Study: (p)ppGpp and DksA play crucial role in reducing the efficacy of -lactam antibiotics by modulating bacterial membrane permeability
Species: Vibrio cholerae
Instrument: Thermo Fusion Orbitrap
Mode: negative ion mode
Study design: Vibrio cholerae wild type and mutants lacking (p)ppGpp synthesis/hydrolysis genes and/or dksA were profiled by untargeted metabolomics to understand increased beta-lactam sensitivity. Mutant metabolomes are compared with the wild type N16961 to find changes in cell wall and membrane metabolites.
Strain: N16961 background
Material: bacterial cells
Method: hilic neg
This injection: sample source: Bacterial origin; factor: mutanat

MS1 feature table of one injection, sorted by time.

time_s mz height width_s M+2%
414 189.0880 1.2e5 9 -
414 155.0016 7.4e4 43 -
427 156.9908 3.0e7 11 7
427 142.9751 3.3e6 11 7
427 352.9451 3.0e6 7 22
427 254.9680 1.9e6 7 15
427 450.9221 1.2e6 7 29
427 310.9345 9.0e5 7 21
427 408.9115 7.7e5 7 25
427 338.9294 5.9e5 7 23
427 548.8991 4.4e5 7 34
427 506.8885 4.1e5 7 34
427 436.9064 3.0e5 7 29
427 240.9523 2.8e5 7 -
427 294.9032 2.7e5 11 25
427 392.8802 2.6e5 9 29
427 588.8344 2.3e5 7 44
427 686.8115 2.2e5 7 -
427 132.9463 2.1e5 32 -
427 490.8573 1.9e5 9 34
427 394.8958 1.6e5 7 -
427 296.9188 1.5e5 9 21
427 534.8836 1.3e5 7 -
427 128.9594 1.2e5 11 -
427 492.8727 1.0e5 7 -
427 688.8096 1.0e5 7 -
427 784.7887 9.0e4 7 -
427 604.8659 8.9e4 7 -
427 158.9699 7.9e4 12 -
427 550.8786 7.6e4 7 -
427 452.9016 7.5e4 7 -
427 648.8556 7.4e4 7 -
427 328.9007 7.1e4 7 -
427 574.8187 6.7e4 7 -
428 646.8763 1.8e5 5 -
428 648.8746 8.0e4 5 -
430 238.9940 1.2e6 7 8
430 336.9711 1.1e6 7 -
430 434.9480 4.7e5 5 -
430 418.9742 3.8e5 5 -
430 322.9555 2.2e5 7 -
430 490.9146 1.7e5 5 -
430 224.9784 1.6e5 7 -
430 532.9253 1.5e5 5 -
432 320.9971 1.6e6 7 7
432 403.0002 1.0e6 7 6
432 360.9897 4.6e5 5 -
432 278.9866 3.7e5 5 -
432 306.9815 2.5e5 5 -
432 442.9928 2.1e5 7 -
432 388.9845 2.0e5 5 -
432 426.9616 1.1e5 7 -
432 582.9807 1.1e5 5 -
432 344.9583 9.6e4 5 -
432 119.0169 7.9e4 7 -
432 346.9740 7.0e4 7 -
432 179.0380 6.9e4 14 -
434 470.9876 1.5e5 7 -
434 552.9910 1.1e5 11 -
435 118.9694 1.3e5 34 -
437 141.0167 8.5e7 11 -
437 112.9854 2.2e5 14 -
437 396.9719 1.0e5 21 -
437 532.9833 8.4e4 23 -
437 680.9582 8.3e4 21 -
437 129.0054 7.0e4 20 -
439 116.9723 4.1e5 32 -
439 331.0001 2.7e5 21 -
439 128.0044 2.5e5 18 -
439 248.9969 2.1e5 21 -
439 140.5722 1.4e5 20 -
439 440.9981 1.3e5 20 -
439 614.9864 1.1e5 20 -
439 586.9745 9.0e4 18 -
439 210.0078 6.9e4 20 -
441 141.0319 1.4e6 7 -
441 141.0341 1.3e6 9 -
441 141.0376 1.2e6 14 -
441 140.9974 1.1e6 9 -
441 141.0359 1.0e6 7 -
441 141.0367 9.9e5 13 -
441 140.9943 8.9e5 9 -
441 140.9929 8.5e5 9 -
441 140.9962 8.5e5 9 -
441 141.0448 7.6e5 11 -
441 141.0520 5.8e5 11 -
441 141.0534 5.6e5 12 -
441 140.9781 5.4e5 13 -
441 141.0557 5.2e5 12 -
441 140.9757 5.0e5 14 -
441 140.9722 4.6e5 7 -
441 140.9625 3.8e5 11 -
441 305.0893 2.9e5 7 -
441 304.9539 2.5e5 9 -
441 358.9951 2.2e5 20 -
441 141.1142 2.1e5 11 -
441 141.1172 2.1e5 12 -
441 560.9782 2.1e5 18 -
441 140.9182 2.1e5 11 -
441 140.9122 1.9e5 11 -
441 387.1201 1.9e5 7 -
441 223.0612 1.8e5 9 -
441 223.0570 1.7e5 13 -
441 386.9266 1.7e5 9 -
441 724.9843 1.7e5 16 -
441 222.9770 1.6e5 9 -
441 478.9749 1.6e5 20 -
441 413.0032 1.5e5 21 -
441 844.9648 1.4e5 18 -
441 668.9773 1.3e5 16 -
441 778.9926 1.2e5 18 -
442 263.0127 1.7e6 21 -
442 656.9967 1.2e6 16 -
442 427.0187 1.1e6 20 -
442 492.9905 8.4e5 20 3
442 124.0014 2.2e5 14 -
442 709.9793 1.7e5 16 -
442 575.9972 1.6e5 16 -
442 926.9686 1.6e5 16 -
442 806.9878 1.5e5 16 -
442 495.0061 1.5e5 18 -
442 280.9788 1.4e5 21 -
442 444.9849 1.2e5 18 -
442 739.5026 1.2e5 13 -
442 696.9895 1.2e5 20 -
442 762.9615 1.0e5 20 -
442 627.9761 1.0e5 18 -
442 860.9957 9.1e4 18 -
442 649.9894 8.5e4 16 -
442 141.4624 8.2e4 11 -
444 127.0011 7.4e6 23 -
444 291.0076 3.4e6 20 2
444 345.0157 2.1e6 21 -
444 209.0044 1.3e6 21 -
444 276.9920 1.7e5 21 -
444 657.4988 1.1e5 13 -
444 523.0013 1.1e5 18 -
444 791.9826 8.9e4 16 -
444 731.9927 8.2e4 13 -
444 780.5037 7.6e4 13 -
444 605.0045 7.1e4 18 -
446 141.0168 1.0e8 13 1
446 305.0232 3.0e7 16 2
446 387.0264 2.3e7 16 2
446 223.0200 1.7e7 18 1
446 469.0292 1.4e7 14 3
446 551.0326 1.0e7 14 3
446 633.0354 6.0e6 14 3
446 373.0107 3.1e6 18 2
446 455.0135 1.9e6 18 2
446 537.0168 1.4e6 16 3
446 797.0421 1.1e6 14 6
446 739.0000 1.1e6 14 3
446 619.0200 8.9e5 16 4
446 509.0218 8.7e5 18 3
446 821.0035 8.1e5 14 5
446 903.0069 6.5e5 14 -
446 410.9875 6.4e5 21 3
446 701.0230 5.6e5 16 5
446 985.0101 3.3e5 14 8
446 697.9984 2.4e5 14 -
446 783.0263 2.1e5 16 -
446 961.0490 2.1e5 13 -
446 362.9819 2.0e5 21 -
446 780.0013 1.9e5 14 -
446 809.0225 1.6e5 7 -
446 727.0194 1.6e5 11 -
446 862.0051 1.4e5 13 -
446 891.0265 1.3e5 11 -
446 850.0241 1.3e5 11 -
446 750.9808 1.3e5 14 -
446 888.9909 1.2e5 16 -
446 686.0181 1.1e5 11 -
446 690.9920 1.1e5 13 -
446 608.9897 1.0e5 16 -
446 772.9949 9.5e4 13 -
446 526.9878 9.4e4 18 -
446 832.9844 9.3e4 14 -
446 838.0444 8.7e4 11 -
446 873.9855 8.3e4 13 -
446 932.0275 8.1e4 7 -
446 903.5086 7.6e4 7 -
446 970.9948 7.4e4 14 -
446 821.5054 7.2e4 11 -
448 715.0384 3.5e6 14 4
448 574.9938 1.2e6 18 -
448 879.0455 5.5e5 14 8
448 591.0253 2.7e5 18 -
448 731.0129 2.6e5 7 -
448 615.9953 2.3e5 14 -
448 642.9811 1.9e5 18 -
448 768.0215 1.5e5 13 -
448 865.0300 1.2e5 13 -
448 813.0161 1.0e5 13 -
448 616.4971 8.2e4 16 -
448 698.5004 8.2e4 13 -
448 813.9953 7.1e4 11 -
450 320.9971 7.4e5 7 -
450 485.0033 7.0e5 7 7
450 567.0064 6.6e5 9 6
